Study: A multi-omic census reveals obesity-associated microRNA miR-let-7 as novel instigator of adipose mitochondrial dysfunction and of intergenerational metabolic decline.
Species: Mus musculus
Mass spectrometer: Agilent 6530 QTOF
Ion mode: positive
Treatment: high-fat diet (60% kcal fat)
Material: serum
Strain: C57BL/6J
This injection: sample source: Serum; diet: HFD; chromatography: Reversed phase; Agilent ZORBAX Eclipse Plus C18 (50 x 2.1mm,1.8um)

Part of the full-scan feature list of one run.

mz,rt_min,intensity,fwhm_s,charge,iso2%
165.012,1.32,2.2e3,2,-,-
275.160,1.32,2.2e3,1,-,-
130.525,1.32,8.4e2,8,-,-
113.035,1.32,2.2e3,2,-,-
343.165,1.32,8.0e2,3,-,-
364.070,1.32,7.7e2,2,-,-
139.050,1.33,4.1e3,2,-,-
144.100,1.33,3.0e3,2,-,-
220.119,1.33,2.9e3,2,-,-
571.041,1.33,2.9e3,2,-,-
294.018,1.33,2.8e3,2,-,-
282.125,1.33,1.6e3,3,-,-
459.071,1.33,1.5e3,2,-,-
343.160,1.33,1.2e3,3,-,-
299.959,1.33,1.2e3,3,-,-
390.984,1.34,4.2e3,2,-,-
447.690,1.34,4.2e3,2,2,-
337.065,1.34,3.7e3,2,-,-
549.055,1.34,3.4e3,2,-,-
286.140,1.34,2.4e3,2,-,-
375.013,1.34,2.0e3,2,-,-
267.025,1.34,1.5e3,2,-,-
177.088,1.34,1.4e3,3,-,-
141.040,1.34,1.2e3,2,-,-
379.031,1.34,1.1e3,1,-,-
176.055,1.34,2.4e3,2,-,-
275.029,1.35,3.5e3,2,-,-
198.036,1.35,3.1e3,2,-,-
190.118,1.35,2.2e3,3,-,-
894.365,1.35,1.8e3,2,1,-
443.055,1.35,1.4e3,2,-,-
258.108,1.35,1.3e3,5,-,-
347.019,1.35,1.3e3,1,-,-
264.951,1.35,9.8e2,3,-,-
587.016,1.35,8.8e2,2,-,-
188.010,1.35,7.8e2,1,-,-
565.025,1.35,7.6e2,3,-,-
310.972,1.35,2.8e3,2,-,-
383.112,1.35,2.1e3,2,-,-
178.996,1.35,1.1e3,3,-,-
166.078,1.35,9.2e2,3,-,-
387.045,1.35,8.5e2,2,-,-
142.946,1.36,1.9e3,2,-,-
219.026,1.36,1.9e3,2,-,-
373.056,1.36,1.4e3,2,-,-
250.976,1.36,1.4e3,3,-,-
332.959,1.36,1.1e3,2,-,-
460.965,1.36,8.0e2,2,-,-
202.033,1.36,7.5e2,3,-,-
610.054,1.36,6.9e2,2,-,-
346.125,1.36,6.8e2,3,-,-
270.961,1.37,2.6e3,2,-,-
348.075,1.37,1.7e3,2,-,-
150.977,1.37,1.5e3,2,-,-
427.097,1.37,1.2e3,4,-,-
580.110,1.37,1.1e3,2,-,-
600.100,1.37,1.7e3,2,-,-
404.175,1.37,1.6e3,3,-,-
164.923,1.37,1.5e3,2,-,-
622.085,1.37,9.6e2,2,-,-
325.014,1.37,9.4e2,3,-,-
152.153,1.37,9.4e2,3,-,-
115.049,1.37,8.7e2,2,-,-
181.010,1.38,2.9e3,2,-,-
98.984,1.38,2.9e3,6,-,-
142.941,1.38,2.2e3,2,-,-
158.118,1.38,1.6e3,2,-,-
339.091,1.38,1.5e3,1,-,-
103.043,1.38,1.3e3,2,-,-
174.035,1.38,1.1e3,3,-,-
143.117,1.38,1.1e3,3,-,-
151.194,1.38,8.7e2,3,-,-
273.085,1.38,3.0e3,3,-,-
63.045,1.38,2.9e3,2,-,-
160.132,1.38,2.8e3,4,-,-
233.983,1.38,2.2e3,3,-,-
61.010,1.38,1.9e3,2,-,-
110.034,1.38,1.7e3,2,-,-
311.036,1.38,1.4e3,2,-,-
181.069,1.38,1.3e3,2,-,-
119.034,1.38,1.0e3,2,-,-
172.041,1.39,4.2e3,3,-,-
134.080,1.39,2.2e3,10,-,-
427.090,1.39,1.1e3,7,-,-
364.068,1.39,1.1e3,5,-,-
45.034,1.39,1.1e3,3,-,-
311.127,1.39,7.8e2,2,-,-
131.035,1.39,1.6e3,2,-,-
405.027,1.39,1.6e3,4,-,-
74.060,1.39,1.6e3,2,-,-
127.039,1.39,1.3e3,7,-,-
570.961,1.40,1.1e3,3,-,-
680.992,1.40,9.4e2,3,-,-
99.041,1.40,7.9e2,3,-,-
179.057,1.40,6.8e2,2,-,-
665.014,1.40,3.2e3,3,-,-
156.074,1.40,2.3e3,8,-,-
43.019,1.40,1.3e3,2,-,-
901.004,1.40,9.3e2,3,-,-
459.956,1.40,8.6e2,3,-,-
